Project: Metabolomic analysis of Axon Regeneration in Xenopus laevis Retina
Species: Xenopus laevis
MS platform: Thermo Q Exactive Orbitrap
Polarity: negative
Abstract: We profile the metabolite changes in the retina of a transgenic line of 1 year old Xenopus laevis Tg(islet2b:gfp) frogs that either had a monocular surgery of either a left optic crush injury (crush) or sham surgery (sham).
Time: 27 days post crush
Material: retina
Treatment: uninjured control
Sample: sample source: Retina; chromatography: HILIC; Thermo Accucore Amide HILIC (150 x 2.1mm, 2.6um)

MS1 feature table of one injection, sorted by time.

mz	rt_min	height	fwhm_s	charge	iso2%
217.8654	4.81	1.3e4	5	-	-
174.8643	4.81	1.3e4	5	-	-
299.8663	4.81	1.2e4	6	-	-
260.8165	4.81	1.2e4	4	-	-
241.7578	4.81	1.2e4	4	-	-
432.5826	4.81	1.2e4	6	-	-
297.8694	4.81	1.1e4	6	-	-
135.9120	4.81	9.8e3	4	-	-
194.9148	4.81	9.7e3	4	-	-
789.4027	4.81	9.6e3	8	-	-
87.7115	4.81	9.3e3	4	-	-
434.5794	4.81	9.2e3	14	-	-
407.6610	4.81	9.0e3	5	-	-
414.6120	4.81	8.8e3	4	-	-
251.1152	4.81	8.6e3	5	-	-
220.0997	4.81	7.7e3	6	-	-
188.9712	4.81	7.6e3	7	-	-
220.7975	4.81	7.2e3	13	-	-
285.9087	4.81	6.6e3	13	-	-
270.0654	4.81	6.2e3	7	-	-
144.9909	4.83	2.7e4	10	-	-
789.4204	4.83	8.6e3	28	-	-
157.8717	4.86	1.7e4	12	-	-
186.1030	4.90	5.1e4	4	-	-
138.8591	4.90	3.8e4	5	-	-
173.0843	4.90	3.2e4	9	-	-
197.8030	4.93	5.8e4	18	-	-
223.8492	4.95	1.3e5	4	-	-
190.9279	4.95	1.0e5	8	-	-
172.8672	4.95	8.2e4	6	-	-
180.8990	4.95	7.8e4	9	-	-
177.8441	4.95	6.8e4	6	-	-
195.8061	4.95	6.8e4	7	-	-
179.8413	4.95	6.7e4	6	-	-
161.8490	4.95	6.2e4	4	-	-
105.0181	4.95	5.5e4	5	-	-
203.8440	4.95	5.3e4	6	-	-
180.9724	4.95	5.0e4	6	-	-
92.9268	4.95	4.8e4	4	-	-
163.8461	4.95	4.6e4	5	-	-
84.9499	4.95	4.5e4	9	-	-
179.9021	4.95	3.9e4	12	-	-
94.9238	4.95	3.9e4	4	-	-
265.8511	4.95	3.8e4	4	-	-
160.8382	4.95	3.6e4	4	-	-
199.7995	4.95	3.6e4	13	-	-
128.9586	4.95	3.5e4	4	-	-
137.0082	4.95	3.1e4	4	-	-
267.8482	4.95	2.8e4	7	-	-
126.8799	4.95	2.8e4	4	-	-
157.8622	4.95	2.7e4	6	-	-
248.9605	4.95	2.4e4	4	-	-
217.8598	4.95	2.3e4	5	-	-
206.8398	4.95	2.2e4	5	-	-
107.9927	4.95	2.1e4	4	-	-
104.9527	4.95	2.1e4	4	-	-
181.8384	4.95	1.9e4	4	-	-
225.8463	4.95	1.7e4	5	-	-
172.0914	4.95	1.7e4	14	-	-
125.8719	4.95	1.7e4	5	-	-
164.9266	4.95	1.7e4	6	-	-
172.0835	4.95	1.6e4	6	-	-
128.8770	4.95	1.5e4	6	-	-
170.9435	4.95	1.5e4	6	-	-
159.8593	4.95	1.3e4	5	-	-
222.8529	4.95	1.3e4	6	-	-
442.6819	4.95	1.3e4	6	-	-
316.9482	4.95	1.2e4	5	-	-
195.8398	4.95	1.2e4	9	-	-
358.6499	4.95	1.2e4	6	-	-
165.8432	4.95	1.1e4	5	-	-
258.9161	4.95	1.1e4	7	-	-
184.8859	4.95	1.1e4	5	-	-
238.8581	4.95	1.1e4	6	-	-
116.0028	4.95	1.1e4	6	-	-
152.8829	4.95	1.0e4	6	-	-
168.8748	4.95	1.0e4	7	-	-
150.8858	4.95	9.6e3	7	-	-
126.9793	4.95	9.4e3	3	-	-
118.9297	4.95	9.0e3	5	-	-
119.9459	4.95	9.0e3	12	-	-
237.8613	4.95	8.9e3	7	-	-
199.7965	4.95	8.2e3	7	-	-
240.8553	4.95	7.9e3	14	-	-
412.6537	4.95	7.8e3	6	-	-
194.9148	4.95	7.2e3	6	-	-
199.8350	4.95	7.0e3	15	-	-
242.9434	4.95	6.7e3	7	-	-
238.9316	4.95	6.7e3	7	-	-
186.8830	4.95	6.5e3	20	-	-
68.9944	4.97	1.6e4	10	-	-
200.1188	4.98	4.7e4	14	-	-
261.8132	4.98	1.2e4	5	-	-
197.8168	4.98	1.1e4	25	-	-
127.8690	4.98	1.1e4	7	-	-
181.8367	4.98	9.0e3	10	-	-
244.0957	4.98	7.1e3	6	-	-
87.7184	4.98	6.2e3	8	-	-
199.8001	5.00	3.0e4	10	-	-
195.8067	5.04	2.9e4	6	-	-
157.8716	5.05	1.5e4	7	-	-
158.9902	5.07	5.7e4	9	-	-
92.9268	5.07	4.2e4	4	-	-
102.9556	5.07	4.1e4	5	-	-
138.8592	5.07	2.9e4	5	-	-
94.9239	5.07	2.9e4	4	-	-
199.8006	5.07	1.7e4	7	-	-
104.9527	5.07	1.3e4	4	-	-
236.0958	5.07	1.2e4	15	-	-
107.9927	5.07	1.1e4	5	-	-
166.8324	5.09	1.0e5	5	-	-
190.9279	5.09	8.8e4	5	-	-
200.8049	5.09	8.3e4	14	-	-
187.8605	5.09	4.0e4	6	-	-
180.9725	5.09	3.4e4	4	-	-
203.8440	5.09	3.2e4	3	-	-
161.8491	5.09	3.2e4	3	-	-
189.9310	5.09	2.9e4	3	-	-
265.8512	5.09	2.2e4	3	-	-
248.9605	5.09	2.2e4	3	-	-
128.9586	5.09	2.0e4	5	-	-
157.8623	5.09	1.8e4	4	-	-
267.8483	5.09	1.8e4	4	-	-
211.8305	5.09	1.8e4	5	-	-
206.8399	5.09	1.1e4	5	-	-
159.8593	5.09	1.1e4	5	-	-
217.8598	5.09	1.0e4	4	-	-
192.9283	5.09	9.9e3	4	-	-
172.9406	5.09	6.4e3	6	-	-
136.8621	5.16	1.2e5	13	-	-
441.6815	5.16	9.2e4	10	-	-
443.6785	5.16	5.9e4	10	-	-
437.6875	5.16	4.3e4	10	-	-
136.8609	5.16	4.2e4	13	-	-
469.7127	5.16	2.9e4	10	-	-
467.7157	5.16	2.7e4	10	-	-
471.7098	5.16	2.1e4	10	-	-
465.7188	5.16	1.2e4	10	-	-
445.6755	5.18	2.4e4	10	-	-
179.8412	5.18	1.9e4	10	-	-
177.8446	5.18	1.5e4	6	-	-
158.8459	5.23	1.3e5	6	-	-
209.8334	5.23	1.2e5	4	-	-
82.9706	5.23	1.0e5	9	-	-
196.8108	5.23	7.9e4	6	-	-
170.8701	5.23	6.4e4	6	-	-
190.9279	5.23	6.2e4	4	-	-
82.9529	5.23	5.8e4	9	-	-
102.9556	5.23	5.2e4	4	-	-
180.8990	5.23	4.2e4	6	-	-
223.8492	5.23	4.0e4	4	-	-
92.9268	5.23	3.6e4	7	-	-
172.8671	5.23	3.6e4	6	-	-
187.8604	5.23	3.0e4	9	-	-
94.9238	5.23	2.7e4	4	-	-
128.9585	5.23	2.0e4	4	-	-
248.9605	5.23	1.9e4	6	-	-
161.8490	5.23	1.8e4	4	-	-
189.8575	5.23	1.6e4	12	-	-
179.9021	5.23	1.5e4	6	-	-
182.8960	5.23	1.5e4	6	-	-
265.8511	5.23	1.5e4	4	-	-
211.8304	5.23	1.2e4	4	-	-
170.9435	5.23	1.2e4	7	-	-
217.8597	5.23	1.1e4	4	-	-
146.9377	5.23	9.8e3	6	-	-
316.9482	5.23	9.4e3	7	-	-
248.8870	5.23	8.6e3	7	-	-
136.9088	5.23	8.5e3	5	-	-
258.9161	5.23	8.3e3	16	-	-
152.8828	5.23	7.5e3	7	-	-
181.8992	5.23	7.2e3	5	-	-
172.9406	5.23	6.8e3	6	-	-
128.8770	5.23	6.5e3	12	-	-
138.8592	5.25	1.9e4	5	-	-
267.8482	5.25	7.7e3	13	-	-
159.8443	5.35	1.4e4	6	-	-
179.8412	5.35	8.4e3	9	-	-
170.9435	5.35	7.9e3	7	-	-
146.9377	5.35	6.5e3	7	-	-
170.8701	5.39	2.9e4	6	-	-
180.9724	5.39	2.1e4	6	-	-
80.9736	5.40	9.2e4	5	-	-
82.9706	5.40	3.7e4	4	-	-
105.0181	5.40	1.5e4	4	-	-
92.9268	5.40	1.4e4	3	-	-
92.0058	5.40	1.4e4	4	-	-
134.8643	5.47	9.8e4	15	-	-
80.9736	5.51	8.8e4	4	-	-
82.9706	5.51	3.7e4	4	-	-
92.9268	5.51	1.6e4	5	-	-
92.0058	5.51	1.5e4	5	-	-
180.8989	5.51	1.1e4	4	-	-
94.9238	5.51	1.1e4	4	-	-
187.8604	5.51	8.9e3	9	-	-
93.0067	5.51	6.3e3	6	-	-
180.9723	5.56	2.1e4	4	-	-
180.9724	5.67	5.3e4	4	-	-
248.9605	5.67	2.3e4	4	-	-
102.9556	5.67	1.8e4	3	-	-
132.8668	5.67	1.6e4	4	-	-
170.9435	5.67	1.5e4	4	-	-
82.9706	5.67	1.1e4	4	-	-
238.9316	5.67	1.1e4	4	-	-
172.8671	5.67	8.9e3	4	-	-
128.9585	5.67	8.1e3	4	-	-
180.8990	5.67	8.0e3	19	-	-
105.0181	5.67	7.8e3	4	-	-
104.9527	5.67	7.0e3	4	-	-
127.0002	5.67	6.0e3	4	-	-
160.8412	5.73	9.8e4	3	-	-
162.8382	5.73	9.5e4	5	-	-
164.8353	5.73	2.9e4	3	-	-
170.9435	5.73	2.7e4	12	-	-
170.8700	5.73	1.6e4	3	-	-
132.8668	5.73	1.4e4	4	-	-
172.8671	5.73	1.1e4	3	-	-
172.9405	5.73	1.0e4	12	-	-
258.9160	5.73	7.3e3	17	-	-
189.9309	5.73	6.7e3	18	-	-
91.0024	5.75	9.8e4	3	-	-
180.9724	5.75	8.9e4	4	1	1
238.9315	5.75	2.4e4	13	-	-
306.9193	5.75	1.0e4	12	-	-
228.9026	5.75	8.6e3	14	-	-
374.9067	5.75	6.7e3	15	-	-
113.9878	5.75	6.7e3	13	-	-
296.8904	5.75	6.3e3	15	-	-
80.9736	5.82	4.5e4	6	-	-
102.9556	5.82	2.9e4	4	-	-
82.9706	5.82	1.5e4	4	-	-
105.0181	5.82	9.9e3	7	-	-
92.0058	5.84	9.5e3	4	-	-
92.9268	5.84	6.2e3	4	-	-
180.9724	5.87	9.4e4	7	-	-
248.9604	5.87	4.8e4	15	1	-
316.9480	5.87	2.2e4	15	-	-
127.0002	5.87	1.2e4	5	-	-
162.8383	5.89	4.2e4	4	-	-
190.9278	5.89	1.7e4	7	-	-
384.9356	5.89	1.1e4	15	-	-
240.9286	5.89	7.6e3	13	-	-
102.9556	5.94	2.3e4	4	-	-
92.0058	5.94	6.8e3	4	-	-
80.9736	6.01	4.5e4	6	-	-
102.9556	6.01	3.0e4	3	-	-
160.8412	6.01	2.9e4	3	-	-
104.9527	6.01	9.4e3	8	-	-
306.9193	6.01	8.8e3	6	-	-
180.9724	6.03	7.4e4	6	-	-
248.9604	6.03	3.2e4	5	-	-
162.8382	6.03	3.2e4	4	-	-
170.9435	6.03	1.8e4	4	-	-
316.9480	6.03	1.7e4	6	-	-
238.9315	6.03	1.6e4	4	-	-
170.8701	6.03	9.2e3	4	-	-
164.8353	6.03	8.3e3	4	-	-
384.9356	6.03	7.0e3	6	-	-
102.9556	6.05	1.7e4	4	-	-
162.8382	6.14	2.1e4	4	-	-
80.9736	6.21	7.4e4	4	-	-
180.9723	6.21	7.0e4	4	-	-
172.0872	6.21	3.6e4	4	1	-
248.9604	6.21	3.2e4	4	-	-
82.9706	6.21	2.6e4	4	-	-
92.0058	6.21	2.1e4	4	-	-
190.9278	6.21	2.1e4	4	-	-
170.9435	6.21	2.0e4	4	-	-
105.0181	6.21	1.9e4	4	-	-
104.9527	6.21	1.6e4	4	-	-
208.0642	6.21	1.6e4	4	-	-
238.9315	6.21	1.3e4	4	-	-
316.9480	6.21	1.3e4	4	-	-
92.9267	6.21	1.0e4	6	-	-
93.0067	6.21	1.0e4	6	-	-
128.9585	6.21	8.4e3	4	-	-
306.9193	6.21	8.2e3	5	-	-
172.9405	6.21	7.4e3	4	-	-
258.9160	6.21	7.1e3	4	-	-
113.9878	6.21	6.7e3	4	-	-
160.8412	6.22	5.3e4	3	-	-
162.8382	6.22	5.0e4	4	-	-
164.8353	6.22	1.5e4	3	-	-
170.8700	6.22	1.3e4	3	-	-
172.8671	6.22	9.2e3	3	-	-
134.8638	6.22	7.2e3	4	-	-
384.9356	6.22	7.2e3	5	-	-
160.8412	6.29	3.5e4	4	-	-
102.9556	6.29	1.4e4	4	-	-
162.8382	6.40	2.3e4	5	-	-
180.9723	6.43	4.5e4	10	-	-
80.9736	6.43	3.8e4	5	-	-
102.9556	6.43	2.2e4	4	-	-
82.9706	6.43	1.2e4	6	-	-
105.0181	6.43	1.2e4	5	-	-
170.9434	6.43	1.2e4	10	-	-
238.9315	6.43	1.0e4	10	-	-
316.9479	6.43	1.0e4	10	-	-
104.9526	6.43	6.9e3	8	-	-
160.8412	6.45	5.6e4	5	-	-
162.8382	6.45	5.3e4	7	-	-
248.9604	6.45	2.5e4	10	-	-
164.8353	6.45	1.6e4	4	-	-
132.8668	6.45	1.2e4	9	-	-
170.8700	6.45	1.1e4	12	-	-
172.8671	6.45	8.1e3	7	-	-
258.9159	6.45	7.1e3	9	-	-
172.0872	6.50	2.9e4	13	-	-
208.0642	6.50	1.4e4	5	-	-
104.9527	6.50	7.7e3	6	-	-
218.0931	6.50	6.1e3	8	-	-
80.9736	6.52	4.8e4	4	-	-
160.8412	6.52	3.6e4	4	-	-
92.0058	6.52	1.3e4	4	-	-
80.9736	6.61	5.5e4	4	-	-
162.8382	6.61	4.9e4	3	-	-
160.8412	6.61	4.9e4	3	-	-
164.8353	6.61	1.6e4	3	-	-
190.9278	6.61	1.4e4	4	-	-
92.9268	6.61	8.0e3	13	-	-
80.9736	6.68	4.7e4	4	-	-
102.9556	6.68	2.8e4	3	-	-
190.9278	6.68	1.3e4	3	-	-
92.0058	6.68	1.3e4	8	-	-
160.8412	6.69	8.9e4	3	-	-
162.8383	6.69	8.2e4	5	-	-
180.9724	6.69	5.3e4	3	-	-
172.0872	6.69	3.3e4	4	-	-
164.8353	6.69	2.8e4	3	-	-
248.9604	6.69	2.4e4	4	-	-
170.8701	6.69	1.8e4	4	-	-
208.0643	6.69	1.5e4	4	-	-
170.9435	6.69	1.3e4	4	-	-
134.8639	6.69	1.2e4	4	-	-
238.9315	6.69	1.2e4	3	-	-
316.9480	6.69	1.2e4	3	-	-
180.8990	6.69	9.2e3	4	-	-
128.9585	6.69	7.7e3	6	-	-
160.8412	6.76	1.0e5	5	-	-
162.8383	6.76	1.0e5	5	-	-
180.9724	6.76	6.2e4	5	-	-
248.9605	6.76	3.4e4	5	-	-
190.9278	6.76	2.0e4	4	-	-
132.8668	6.76	2.0e4	4	-	-
170.9435	6.76	1.7e4	5	-	-
238.9316	6.76	1.3e4	5	-	-
316.9481	6.76	1.2e4	5	-	-
172.8671	6.76	1.2e4	5	-	-
258.9160	6.76	1.1e4	6	-	-
158.8458	6.76	6.5e3	9	-	-
306.9194	6.76	6.1e3	4	-	-
80.9736	6.80	5.1e4	5	-	-
102.9556	6.80	3.0e4	5	-	-
82.9706	6.80	2.1e4	4	-	-
105.0181	6.80	1.5e4	5	-	-
92.9268	6.80	8.8e3	6	-	-
134.8638	6.80	6.3e3	4	-	-
162.8381	6.90	2.2e4	4	-	-
102.9555	6.90	1.2e4	4	-	-
80.9736	6.92	6.3e4	3	-	-
160.8412	6.92	6.1e4	4	-	-
180.9724	6.92	3.8e4	5	-	-
82.9706	6.92	2.5e4	4	-	-
172.0872	6.92	2.2e4	5	1	-
164.8353	6.92	1.8e4	4	-	-
208.0642	6.92	1.4e4	4	-	-
170.9434	6.92	9.4e3	5	-	-
172.8671	6.92	8.3e3	5	-	-
92.9268	6.92	7.6e3	5	-	-
238.9315	6.92	7.5e3	5	-	-
134.8638	6.92	7.5e3	4	-	-
258.9160	6.92	6.6e3	6	-	-
128.9585	6.92	6.2e3	4	-	-
80.9736	7.01	2.8e4	4	-	-
160.8412	7.03	3.9e4	3	-	-
134.8639	7.15	1.2e4	6	-	-
172.8671	7.15	1.1e4	6	-	-
180.9724	7.17	5.1e4	10	-	-
248.9605	7.17	2.6e4	9	-	-
102.9556	7.17	1.7e4	3	-	-
170.9435	7.17	1.4e4	3	-	-
316.9480	7.17	1.1e4	9	-	-
82.9706	7.17	9.8e3	6	-	-
128.9585	7.17	7.1e3	9	-	-
104.9527	7.17	6.9e3	12	-	-
384.9357	7.17	6.6e3	9	-	-
172.0873	7.22	5.0e4	8	1	-
164.8353	7.22	4.3e4	6	-	-
132.8668	7.22	2.8e4	6	-	-
190.9279	7.22	2.5e4	6	-	-
208.0643	7.22	2.3e4	10	1	37
170.8701	7.22	2.3e4	12	-	-
170.9435	7.22	1.8e4	7	-	-
238.9316	7.22	1.1e4	9	-	-
180.8990	7.22	1.0e4	16	-	-
136.8621	7.22	8.7e3	5	-	-
189.9310	7.22	8.1e3	9	-	-
248.8870	7.22	6.7e3	8	-	-
174.9554	7.22	6.5e3	12	-	-
134.8638	7.25	1.5e4	5	-	-
